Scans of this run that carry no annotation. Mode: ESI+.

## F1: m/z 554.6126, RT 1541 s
535.806   100%
536.797   9%

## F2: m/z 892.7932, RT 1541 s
575.600   3%
594.553   5%
595.515   13%
596.512   30%
597.501   39%
598.516   9%
599.534   12%
600.499   4%
601.554   5%
856.984   4%
857.770   13%
875.103   40%
875.810   100%

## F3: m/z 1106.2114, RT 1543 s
296.330   4%
552.607   49%
553.610   100%
554.613   54%

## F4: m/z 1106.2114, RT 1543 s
552.672   48%
553.663   100%
554.639   51%

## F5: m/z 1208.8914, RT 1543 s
499.417   4%
764.415   3%
835.758   30%
853.854   17%
930.681   6%
1132.862   3%
1150.885   8%
1173.113   11%
1176.793   7%
1190.978   100%
1192.042   7%
1200.452   3%

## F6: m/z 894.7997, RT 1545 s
549.592   6%
595.588   8%
596.562   9%
597.570   24%
598.578   26%
599.542   18%
600.688   6%
617.493   32%
849.776   19%
858.797   11%
859.796   16%
862.923   6%
876.891   100%
877.827   91%

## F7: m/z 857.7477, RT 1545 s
501.555   5%
529.595   5%
573.602   8%
575.610   100%
601.632   6%
603.624   69%
633.574   17%
634.569   3%
821.880   4%
839.175   5%
839.897   55%
840.793   3%

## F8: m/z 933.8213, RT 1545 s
654.295   12%
655.222   16%
857.816   10%
873.810   6%
875.801   25%
897.865   13%
898.812   7%
901.748   10%
905.916   3%
915.070   15%
915.856   100%
916.867   11%

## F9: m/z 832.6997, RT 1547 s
397.337   6%
575.551   3%
576.544   4%
796.810   4%
814.816   100%
815.842   9%

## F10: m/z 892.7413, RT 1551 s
593.703   3%
594.568   6%
595.592   15%
596.592   31%
597.556   37%
598.611   11%
599.590   11%
834.802   5%
857.822   8%
874.022   6%
875.068   36%
875.832   100%

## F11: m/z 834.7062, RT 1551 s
798.808   4%
802.865   7%
816.801   100%

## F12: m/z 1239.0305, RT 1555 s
379.275   8%
397.237   4%
411.255   25%
609.336   10%
610.378   4%
694.436   9%
793.762   10%
807.840   7%
825.635   5%
1023.899   9%
1203.115   16%
1220.978   81%
1221.989   15%
1239.036   100%

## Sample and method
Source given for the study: soil microbial community
MS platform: LTQ Orbitrap Velos Pro
Sample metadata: material: arid grassland soil; time: 10 min after wet-up; method: LC-MS/MS positive mode, reversed-phase lipidomics; treatment: rewetting with water to 19% gravimetric water
Data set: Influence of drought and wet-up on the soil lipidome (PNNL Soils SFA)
